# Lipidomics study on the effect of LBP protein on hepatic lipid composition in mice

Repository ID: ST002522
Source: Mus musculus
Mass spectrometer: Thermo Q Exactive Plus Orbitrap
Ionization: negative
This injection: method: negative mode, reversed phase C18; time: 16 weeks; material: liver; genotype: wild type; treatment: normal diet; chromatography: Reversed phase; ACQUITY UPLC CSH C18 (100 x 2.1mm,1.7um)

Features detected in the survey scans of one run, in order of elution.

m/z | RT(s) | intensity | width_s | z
438.8709 | 2 | 4.0e4 | 49 | -
568.8328 | 2 | 3.9e4 | 13 | -
470.8685 | 2 | 4.0e4 | 27 | -
316.0341 | 4 | 3.9e4 | 15 | -
700.7986 | 9 | 4.5e4 | 10 | -
268.7511 | 11 | 5.0e4 | 13 | -
780.7576 | 11 | 4.1e4 | 41 | -
494.6142 | 11 | 3.8e4 | 48 | -
578.8645 | 12 | 4.8e4 | 49 | -
672.7939 | 16 | 3.7e4 | 28 | -
275.1117 | 16 | 3.6e4 | 34 | -
816.7906 | 20 | 4.4e4 | 10 | -
489.8253 | 20 | 4.0e4 | 39 | -
209.0800 | 20 | 3.8e4 | 13 | -
507.8723 | 20 | 3.7e4 | 26 | -
523.8482 | 20 | 3.5e4 | 43 | -
754.8218 | 23 | 4.8e4 | 39 | -
257.1012 | 26 | 4.2e4 | 14 | -
534.8833 | 30 | 4.0e4 | 42 | -
375.8412 | 31 | 4.1e4 | 27 | -
215.0273 | 32 | 4.6e4 | 23 | -
214.9923 | 32 | 4.5e4 | 22 | -
708.8238 | 32 | 3.7e4 | 38 | -
406.8778 | 34 | 4.5e4 | 22 | -
309.1686 | 34 | 4.2e4 | 37 | -
245.1011 | 34 | 3.8e4 | 27 | -
258.9497 | 34 | 3.7e4 | 22 | -
317.9489 | 34 | 3.6e4 | 11 | -
854.7617 | 34 | 3.5e4 | 19 | -
577.8639 | 35 | 4.0e4 | 18 | -
816.7899 | 35 | 3.8e4 | 13 | -
802.7480 | 36 | 3.6e4 | 16 | -
526.8643 | 38 | 4.6e4 | 19 | -
253.1062 | 38 | 3.7e4 | 26 | -
604.8070 | 39 | 4.6e4 | 49 | -
628.8690 | 39 | 4.5e4 | 38 | -
232.9226 | 40 | 8.0e4 | 10 | -
317.8782 | 42 | 4.1e4 | 10 | -
404.8427 | 43 | 4.3e4 | 11 | -
326.8403 | 43 | 4.1e4 | 17 | -
228.1587 | 46 | 4.1e4 | 12 | -
301.5411 | 47 | 5.1e4 | 26 | -
503.8784 | 47 | 5.1e4 | 5 | -
536.8805 | 47 | 4.8e4 | 20 | -
215.0674 | 47 | 4.3e4 | 15 | -
734.8254 | 47 | 4.0e4 | 33 | -
262.8779 | 47 | 3.6e4 | 18 | -
289.9359 | 47 | 3.6e4 | 19 | -
302.8970 | 50 | 4.1e4 | 7 | -
386.0600 | 63 | 2.3e5 | 9 | -
223.0439 | 63 | 1.8e5 | 5 | -
212.9189 | 64 | 2.6e5 | 6 | -
240.9713 | 64 | 2.6e5 | 23 | -
301.1115 | 64 | 2.3e5 | 6 | -
282.1538 | 66 | 1.7e5 | 8 | -
712.7890 | 66 | 1.4e5 | 10 | -
270.8776 | 66 | 1.2e5 | 18 | -
484.8228 | 66 | 9.7e4 | 13 | -
516.8149 | 68 | 2.3e5 | 20 | -
405.2617 | 68 | 2.3e5 | 8 | -
728.7631 | 68 | 1.5e5 | 15 | -
520.9058 | 68 | 1.4e5 | 24 | -
628.8288 | 68 | 1.3e5 | 21 | -
602.7751 | 68 | 1.0e5 | 11 | -
562.8390 | 68 | 9.5e4 | 15 | -
359.9152 | 68 | 8.2e4 | 8 | -
452.9187 | 69 | 2.3e5 | 19 | -
508.8280 | 69 | 2.1e5 | 21 | -
352.9843 | 69 | 1.4e5 | 20 | -
566.7867 | 69 | 1.3e5 | 16 | -
584.8033 | 69 | 1.3e5 | 11 | -
430.1537 | 69 | 1.3e5 | 9 | -
552.8540 | 69 | 1.3e5 | 19 | -
257.1739 | 69 | 1.2e5 | 26 | -
688.8279 | 69 | 1.2e5 | 16 | -
376.9453 | 69 | 1.1e5 | 13 | -
466.8511 | 69 | 1.0e5 | 8 | -
788.7623 | 69 | 8.7e4 | 9 | -
588.8937 | 69 | 6.6e4 | 19 | -
253.1426 | 69 | 6.0e4 | 13 | -
380.8410 | 70 | 2.4e5 | 23 | -
544.8670 | 70 | 2.0e5 | 15 | -
491.2382 | 70 | 1.9e5 | 11 | 1
600.7769 | 70 | 1.9e5 | 19 | -
374.2423 | 70 | 1.8e5 | 10 | -
636.8154 | 70 | 1.1e5 | 15 | -
662.7742 | 70 | 1.0e5 | 16 | -
582.7603 | 70 | 8.4e4 | 7 | -
213.1478 | 70 | 7.6e4 | 17 | -
802.6965 | 70 | 6.4e4 | 8 | -
690.6822 | 70 | 6.0e4 | 10 | -
620.8415 | 72 | 1.7e5 | 16 | -
384.9323 | 72 | 1.6e5 | 18 | -
578.8141 | 72 | 1.5e5 | 15 | -
650.7477 | 72 | 1.2e5 | 8 | -
538.7338 | 72 | 1.0e5 | 7 | -
241.1426 | 72 | 8.3e4 | 10 | -
772.7888 | 72 | 8.0e4 | 17 | -
584.7592 | 72 | 6.8e4 | 13 | -
416.8360 | 72 | 6.8e4 | 12 | -
